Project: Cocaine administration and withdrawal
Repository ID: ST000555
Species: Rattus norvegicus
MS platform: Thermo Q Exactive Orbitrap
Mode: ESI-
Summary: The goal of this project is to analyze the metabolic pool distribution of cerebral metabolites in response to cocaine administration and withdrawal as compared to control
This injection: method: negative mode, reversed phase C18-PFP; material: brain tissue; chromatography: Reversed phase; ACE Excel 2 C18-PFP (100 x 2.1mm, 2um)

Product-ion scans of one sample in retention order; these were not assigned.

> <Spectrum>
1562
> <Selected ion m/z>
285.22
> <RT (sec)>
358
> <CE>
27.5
267.18:100%
174.03:77%
201.00:17%
268.22:17%
265.24:11%
159.03:10%
189.11:10%
123.00:7%
160.97:6%
83.04:5%
149.07:5%
109.14:4%
137.17:3%
283.29:3%
175.14:3%
255.24:3%
163.10:3%
135.03:2%
205.20:2%
239.26:2%
257.24:2%
181.23:2%
229.17:2%
185.10:2%

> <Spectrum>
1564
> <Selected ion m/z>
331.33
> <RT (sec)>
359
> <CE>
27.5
313.40:100%
314.35:15%
331.33:3%

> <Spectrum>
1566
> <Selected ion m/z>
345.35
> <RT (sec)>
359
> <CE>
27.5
313.34:100%
314.26:14%
331.29:3%

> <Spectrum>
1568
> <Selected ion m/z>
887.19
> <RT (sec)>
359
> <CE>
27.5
765.59:100%
824.71:79%
823.56:77%
764.77:45%
738.69:41%
826.67:39%
739.64:32%
766.47:27%
740.60:16%
825.67:13%
755.73:13%
835.72:12%
827.64:11%
836.90:11%
809.62:11%
834.63:10%
868.42:9%
737.87:8%
811.58:6%
870.39:6%
841.92:5%
839.42:5%
808.60:5%
711.63:5%
539.78:4%
705.08:4%
850.63:4%
725.51:4%

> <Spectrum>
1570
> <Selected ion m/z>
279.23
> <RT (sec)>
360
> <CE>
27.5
261.19:100%
262.35:22%
259.36:6%
243.17:3%
233.21:2%

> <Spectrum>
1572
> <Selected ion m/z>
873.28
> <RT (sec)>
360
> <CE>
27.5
741.75:100%
726.56:55%
811.74:10%
752.61:6%
812.67:5%
797.64:3%

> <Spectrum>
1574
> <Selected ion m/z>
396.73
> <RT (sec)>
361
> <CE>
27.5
369.25:100%
377.35:80%
367.25:61%
351.50:55%
353.00:50%
352.27:46%
279.19:39%
339.24:30%
368.57:30%
370.15:27%
379.29:26%
311.40:25%
323.02:20%
286.95:20%
332.26:19%
341.39:19%
366.26:17%
335.20:15%
321.27:12%
127.08:11%
334.06:11%
253.86:11%
329.30:8%
364.13:8%
355.14:8%
210.41:8%
288.83:7%
349.82:7%

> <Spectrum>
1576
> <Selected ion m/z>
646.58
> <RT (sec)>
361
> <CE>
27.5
390.43:100%
616.67:92%
365.46:58%
627.61:45%
617.59:37%
364.40:33%
614.61:29%
391.52:27%
628.57:26%
406.43:21%
263.27:17%
392.47:17%
366.44:15%
598.67:15%
615.66:14%
347.35:11%
367.39:10%
629.61:9%
599.69:7%
237.26:7%
408.34:5%
407.36:5%
348.39:4%
261.34:3%
393.43:3%
349.44:2%
264.21:2%

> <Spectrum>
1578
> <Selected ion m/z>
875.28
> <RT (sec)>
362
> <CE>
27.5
726.63:100%
727.69:42%
741.63:29%
742.77:17%
752.62:11%
753.65:7%
743.71:7%
811.74:5%
739.54:3%
812.68:3%
798.58:2%

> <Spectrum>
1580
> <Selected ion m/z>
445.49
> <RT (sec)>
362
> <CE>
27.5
313.30:100%
415.35:31%
314.30:21%
427.44:13%
416.49:11%
191.02:11%
295.25:6%
428.35:4%
331.26:4%

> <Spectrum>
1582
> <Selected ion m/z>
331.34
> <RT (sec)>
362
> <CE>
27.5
313.33:100%
314.28:25%
331.29:5%

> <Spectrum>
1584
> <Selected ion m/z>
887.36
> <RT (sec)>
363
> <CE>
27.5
824.62:100%
765.61:71%
739.55:57%
823.68:49%
764.77:39%
766.40:29%
826.69:27%
809.55:26%
738.77:21%
740.69:19%
825.93:16%
835.53:15%
834.87:11%
867.80:11%
887.70:9%
810.63:9%
827.67:8%
822.87:8%
581.54:7%
836.71:6%
808.46:6%
837.64:5%
755.53:4%
583.26:4%
811.86:4%
726.65:4%
737.82:4%
283.33:4%

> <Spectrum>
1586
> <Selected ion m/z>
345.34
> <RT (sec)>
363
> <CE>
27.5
313.21:100%
314.31:23%
331.23:6%

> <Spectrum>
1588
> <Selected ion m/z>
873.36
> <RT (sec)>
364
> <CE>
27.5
741.72:100%
726.60:89%
811.60:11%
752.63:9%
812.59:4%
751.90:2%

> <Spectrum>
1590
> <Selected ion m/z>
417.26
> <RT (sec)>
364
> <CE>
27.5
343.30:100%
325.28:41%
372.20:2%
385.27:2%

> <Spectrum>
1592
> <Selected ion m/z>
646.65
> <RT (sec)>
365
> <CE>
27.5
390.46:100%
616.66:74%
365.42:59%
627.53:44%
617.70:36%
614.71:34%
628.59:32%
364.41:31%
615.98:24%
391.50:24%
406.39:18%
263.22:18%
392.43:18%
366.37:16%
598.61:15%
629.73:11%
347.38:10%
367.37:9%
237.25:7%
599.64:5%
393.48:5%
407.32:5%
408.46:4%
264.21:4%
349.36:3%
261.25:2%
348.39:2%
268.29:2%

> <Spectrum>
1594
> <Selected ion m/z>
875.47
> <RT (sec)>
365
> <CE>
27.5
726.60:100%
727.67:52%
741.70:41%
742.77:22%
752.73:12%
743.72:9%
753.68:9%
739.57:4%
812.69:3%
811.74:3%
798.60:3%
797.59:2%
713.69:2%

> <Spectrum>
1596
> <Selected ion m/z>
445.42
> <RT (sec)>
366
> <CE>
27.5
313.36:100%
415.37:36%
314.34:20%
427.36:13%
191.02:10%
416.35:10%
295.25:5%
428.41:4%
331.30:4%

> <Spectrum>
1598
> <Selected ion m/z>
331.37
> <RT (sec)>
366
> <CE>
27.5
313.30:100%
314.32:16%
331.28:4%

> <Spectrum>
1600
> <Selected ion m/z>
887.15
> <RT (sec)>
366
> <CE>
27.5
765.71:100%
824.62:79%
823.54:69%
826.51:58%
764.48:39%
739.54:33%
581.37:33%
738.55:28%
825.80:24%
419.17:21%
827.60:18%
283.23:14%
809.73:12%
582.47:10%
599.39:10%
835.62:9%
420.35:9%
832.38:7%
740.70:7%
834.47:6%
303.26:6%
810.81:6%
839.33:5%
766.83:4%
737.76:4%
836.67:4%
887.16:4%
812.86:4%

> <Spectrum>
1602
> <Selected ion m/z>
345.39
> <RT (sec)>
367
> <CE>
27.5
313.33:100%
314.32:25%
331.28:5%

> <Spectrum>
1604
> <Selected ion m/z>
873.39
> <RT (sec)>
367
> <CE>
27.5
741.67:100%
726.60:84%
752.64:13%
811.64:11%
812.73:5%
751.88:3%
797.66:3%
813.72:2%

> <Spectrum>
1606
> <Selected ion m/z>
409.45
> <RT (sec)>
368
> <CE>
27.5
335.29:100%
336.27:25%
391.20:22%
392.23:7%
349.32:3%
352.41:3%
394.32:2%
351.73:2%

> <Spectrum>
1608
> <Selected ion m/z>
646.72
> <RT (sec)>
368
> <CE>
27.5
390.45:100%
616.71:81%
365.47:55%
627.60:49%
614.68:36%
617.70:34%
364.45:32%
628.58:29%
391.43:25%
615.90:23%
406.39:22%
263.24:21%
392.45:17%
366.41:15%
347.46:14%
598.63:13%
629.68:13%
367.43:12%
407.40:7%
237.27:6%
599.72:5%
393.48:4%
408.43:4%
264.23:3%
349.43:3%
348.46:3%
261.22:2%
368.46:2%

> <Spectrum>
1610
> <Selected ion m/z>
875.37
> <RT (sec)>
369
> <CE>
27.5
726.65:100%
727.70:50%
741.68:37%
742.70:22%
752.67:13%
753.65:10%
743.71:7%
811.75:3%
739.56:3%
812.66:3%
797.63:2%
798.48:2%

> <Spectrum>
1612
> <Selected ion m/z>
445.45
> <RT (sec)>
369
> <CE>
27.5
313.32:100%
415.35:33%
314.34:23%
427.37:12%
416.37:10%
190.97:9%
295.28:5%
428.44:5%
331.30:4%

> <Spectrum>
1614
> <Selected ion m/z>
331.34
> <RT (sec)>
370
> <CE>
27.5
313.29:100%
314.24:15%
331.30:4%

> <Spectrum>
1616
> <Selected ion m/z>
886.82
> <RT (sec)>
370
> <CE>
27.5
823.54:100%
765.52:88%
824.69:76%
738.48:65%
826.65:56%
764.58:46%
739.54:29%
825.70:21%
766.51:17%
581.29:15%
835.93:11%
419.28:11%
808.59:11%
886.56:10%
582.40:7%
284.35:7%
599.44:7%
809.42:7%
854.47:7%
851.95:5%
750.30:5%
283.14:4%
827.86:4%
804.18:4%
836.67:4%
763.60:4%
855.07:4%
811.89:4%

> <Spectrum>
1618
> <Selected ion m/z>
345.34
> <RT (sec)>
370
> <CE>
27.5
313.37:100%
314.30:13%
331.28:3%

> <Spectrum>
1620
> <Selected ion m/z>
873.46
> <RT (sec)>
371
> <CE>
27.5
726.64:100%
741.64:59%
752.61:15%
811.64:8%
812.68:4%
751.95:2%
742.75:2%

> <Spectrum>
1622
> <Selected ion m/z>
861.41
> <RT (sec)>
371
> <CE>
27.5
739.62:100%
799.64:74%
798.56:61%
800.64:58%
713.51:26%
740.61:25%
783.52:15%
801.62:11%
727.87:6%
842.45:4%
581.52:3%
714.75:3%
676.81:3%
728.82:2%
784.67:2%
769.80:2%
419.24:2%
405.43:2%

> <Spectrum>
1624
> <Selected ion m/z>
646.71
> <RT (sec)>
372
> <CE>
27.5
390.45:100%
616.73:93%
627.68:61%
365.47:58%
617.76:36%
628.67:34%
614.64:34%
364.46:34%
391.49:26%
263.24:22%
615.75:19%
366.40:19%
406.37:18%
392.48:18%
598.75:15%
347.39:14%
367.42:13%
629.64:12%
599.71:7%
237.29:6%
407.51:5%
393.61:5%
261.26:4%
264.42:4%
408.55:4%
348.34:4%
349.41:4%
235.31:2%

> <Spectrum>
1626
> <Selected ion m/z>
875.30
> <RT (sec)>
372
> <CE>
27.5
726.67:100%
727.61:39%
741.61:28%
742.65:16%
752.63:12%
753.64:8%
743.73:6%
811.67:4%
812.84:3%

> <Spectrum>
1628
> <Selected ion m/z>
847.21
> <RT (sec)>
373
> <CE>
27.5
785.75:100%
786.67:48%
784.76:19%
685.66:17%
811.64:11%
714.73:10%
810.70:9%
725.59:9%
797.68:9%
803.72:8%
700.72:6%
404.51:6%
406.39:5%
809.93:5%
713.64:5%
787.57:4%
524.59:4%
793.05:4%
699.92:4%
542.51:4%
802.65:4%
715.56:4%
814.34:4%
828.13:3%
567.32:3%
755.69:3%
727.46:3%
522.59:3%

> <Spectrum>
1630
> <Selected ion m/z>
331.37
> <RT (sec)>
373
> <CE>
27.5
313.28:100%
314.27:17%
331.34:3%

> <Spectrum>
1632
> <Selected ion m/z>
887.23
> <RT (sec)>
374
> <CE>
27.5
765.66:100%
824.53:88%
826.63:57%
823.63:47%
739.63:45%
764.80:41%
738.59:38%
766.57:28%
827.55:13%
809.52:12%
825.55:12%
740.60:10%
755.66:8%
819.63:7%
771.30:6%
586.77:6%
842.52:5%
581.47:5%
810.28:5%
808.86:5%
562.36:4%
713.75:4%
868.81:4%
839.73:4%
777.10:3%
287.03:3%
869.45:3%
763.50:3%

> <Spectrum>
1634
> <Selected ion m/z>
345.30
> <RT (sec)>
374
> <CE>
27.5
313.28:100%
314.29:23%
331.30:6%

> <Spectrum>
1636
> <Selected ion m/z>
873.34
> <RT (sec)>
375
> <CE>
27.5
741.61:100%
726.53:42%
811.67:14%
812.65:6%
752.56:5%
810.45:5%
797.90:4%
857.93:2%

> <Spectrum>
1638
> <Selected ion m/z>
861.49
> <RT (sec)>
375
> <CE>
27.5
739.55:100%
798.63:58%
800.66:44%
799.66:44%
740.57:36%
713.40:28%
714.67:14%
801.65:13%
783.39:12%
784.57:6%
846.63:5%
581.46:5%
843.19:4%
741.63:4%
283.47:3%
842.34:3%
847.73:3%
754.86:2%

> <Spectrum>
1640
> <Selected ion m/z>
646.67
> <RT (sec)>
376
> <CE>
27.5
390.40:100%
616.66:93%
365.44:47%
627.57:39%
364.42:37%
617.60:36%
614.63:35%
263.16:25%
391.50:25%
628.59:21%
406.38:19%
615.86:17%
392.43:17%
366.45:16%
598.64:15%
347.37:13%
629.55:10%
367.35:9%
407.40:7%
237.20:6%
264.26:5%
408.50:5%
599.65:4%
349.33:4%
261.37:4%
393.49:3%
235.36:3%
368.42:2%

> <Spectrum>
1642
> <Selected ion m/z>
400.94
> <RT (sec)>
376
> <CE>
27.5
400.98:100%
294.86:88%
295.97:5%

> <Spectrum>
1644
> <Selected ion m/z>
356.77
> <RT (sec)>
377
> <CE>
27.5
294.93:100%
312.49:95%
310.84:13%
334.85:4%
311.51:2%
304.07:2%

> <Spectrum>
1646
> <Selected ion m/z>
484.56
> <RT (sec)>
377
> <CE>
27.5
440.92:100%
400.95:11%
378.99:5%
236.11:2%
327.21:2%

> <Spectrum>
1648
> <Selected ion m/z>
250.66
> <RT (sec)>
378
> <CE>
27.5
206.72:100%
188.95:21%
205.64:9%
220.20:5%
178.04:5%
136.97:4%
233.33:4%
235.12:4%
179.11:4%
236.10:3%
218.09:2%
187.03:2%
232.03:2%

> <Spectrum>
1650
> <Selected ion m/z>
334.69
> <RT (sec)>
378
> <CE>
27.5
294.95:100%
296.02:3%

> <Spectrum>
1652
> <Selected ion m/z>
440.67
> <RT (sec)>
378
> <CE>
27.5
400.90:100%
430.86:9%
378.64:8%
334.98:7%
401.87:5%
397.04:4%
418.91:4%
423.15:4%

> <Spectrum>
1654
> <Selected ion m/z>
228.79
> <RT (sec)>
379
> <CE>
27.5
188.97:100%
185.04:27%
184.39:12%
210.63:6%
167.05:4%
189.92:4%

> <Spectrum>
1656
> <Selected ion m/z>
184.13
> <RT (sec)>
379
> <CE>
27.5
139.03:100%
89.05:40%
165.09:31%
141.08:23%
101.09:20%
96.87:15%
140.09:12%
166.10:11%
127.25:9%
125.02:9%
166.95:9%
121.09:8%
151.07:8%
68.95:8%
152.98:7%
154.86:6%
169.99:4%
112.97:4%
108.99:4%
57.19:3%
137.14:3%

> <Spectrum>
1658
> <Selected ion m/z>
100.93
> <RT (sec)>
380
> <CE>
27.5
100.96:100%
56.94:21%
73.02:1%
58.05:1%

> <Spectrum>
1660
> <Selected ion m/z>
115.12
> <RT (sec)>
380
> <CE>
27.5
114.99:100%
70.92:11%
96.85:2%
87.08:1%
84.97:1%

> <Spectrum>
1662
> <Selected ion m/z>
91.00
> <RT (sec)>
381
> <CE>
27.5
90.96:100%
70.96:8%
58.93:5%
88.84:2%
